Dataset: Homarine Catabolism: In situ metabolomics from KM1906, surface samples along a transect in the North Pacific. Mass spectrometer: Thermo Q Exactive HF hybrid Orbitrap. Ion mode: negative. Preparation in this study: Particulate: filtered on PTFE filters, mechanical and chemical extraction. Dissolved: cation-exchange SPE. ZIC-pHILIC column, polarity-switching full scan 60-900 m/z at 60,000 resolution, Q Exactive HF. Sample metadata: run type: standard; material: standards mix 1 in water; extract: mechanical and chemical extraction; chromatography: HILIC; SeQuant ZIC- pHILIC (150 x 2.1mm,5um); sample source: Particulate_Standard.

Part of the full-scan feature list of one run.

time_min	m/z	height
6.55	145.051	3.0e5
6.55	114.935	2.7e5
6.55	406.952	2.5e5
6.55	65.997	1.8e5
6.55	123.055	1.8e5
6.55	163.061	1.2e5
6.55	114.018	1.1e5
6.55	107.024	1.1e5
6.55	81.045	1.0e5
6.55	111.055	9.1e4
6.57	141.000	2.7e5
6.58	101.060	3.5e5
6.58	87.008	1.0e5
6.60	212.132	1.3e5
6.63	283.630	6.8e4
6.63	358.880	5.2e4
6.63	215.083	4.7e4
6.65	112.016	7.4e4
6.65	105.935	4.8e4
6.66	300.979	1.0e5
6.66	129.018	5.5e4
6.68	164.035	5.8e4
6.69	169.097	1.0e5
6.71	141.000	2.4e5
6.72	91.029	3.7e5
6.72	132.056	2.5e5
6.72	145.051	1.7e5
6.72	227.078	1.1e5
6.72	221.154	8.5e4
6.72	113.023	7.6e4
6.72	100.039	6.2e4
6.75	212.018	1.6e5
6.75	190.009	7.9e4
6.75	157.086	6.4e4
6.77	114.935	2.4e5
6.77	135.035	6.8e4
6.77	151.039	5.4e4
6.79	204.087	8.1e4
6.80	474.286	5.8e4
6.82	72.008	7.5e4
6.83	146.024	7.4e4
6.85	227.081	8.2e4
6.85	105.935	7.2e4
6.88	88.039	5.3e4
6.89	239.987	6.5e4
6.89	173.082	5.2e4
6.91	79.956	1.1e5
6.91	124.971	8.5e4
6.91	158.934	7.4e4
6.92	120.056	2.1e5
6.92	145.051	1.9e5
6.92	105.045	1.4e5
6.92	130.039	1.3e5
6.92	107.024	1.1e5
6.92	118.040	9.1e4
6.92	122.035	9.0e4
6.92	148.050	8.3e4
6.92	133.051	8.0e4
6.94	118.941	3.1e5
6.94	61.001	1.7e5
6.94	212.017	1.4e5
6.94	97.947	5.8e4
6.95	152.001	3.0e5
6.95	91.029	2.8e5
6.95	82.040	2.4e5
6.95	65.013	2.3e5
6.95	183.052	2.2e5
6.95	168.033	2.0e5
6.95	92.024	1.7e5
6.95	81.045	1.2e5
6.95	150.066	1.2e5
6.95	111.055	9.5e4
6.95	245.053	9.5e4
6.95	110.035	9.3e4
6.95	163.062	8.5e4
6.95	99.019	7.7e4
6.95	61.027	6.6e4
6.95	227.960	5.7e4
6.97	211.912	1.2e5
6.97	61.017	1.1e5
6.97	246.045	7.1e4
6.97	241.217	6.9e4
6.97	110.975	6.4e4
6.97	129.031	5.3e4
6.97	98.955	5.1e4
6.98	150.016	2.2e5
6.98	184.044	1.8e5
6.98	349.111	5.9e4
7.00	311.092	2.1e5
7.00	61.115	1.4e5
7.00	157.086	7.3e4
7.00	185.154	6.2e4
7.00	213.012	6.2e4
7.01	279.060	1.3e5
7.01	221.154	6.9e4
7.03	303.001	1.2e5
7.04	303.997	6.9e4
7.06	322.009	1.9e5
7.06	151.039	5.7e4
7.06	192.911	5.6e4
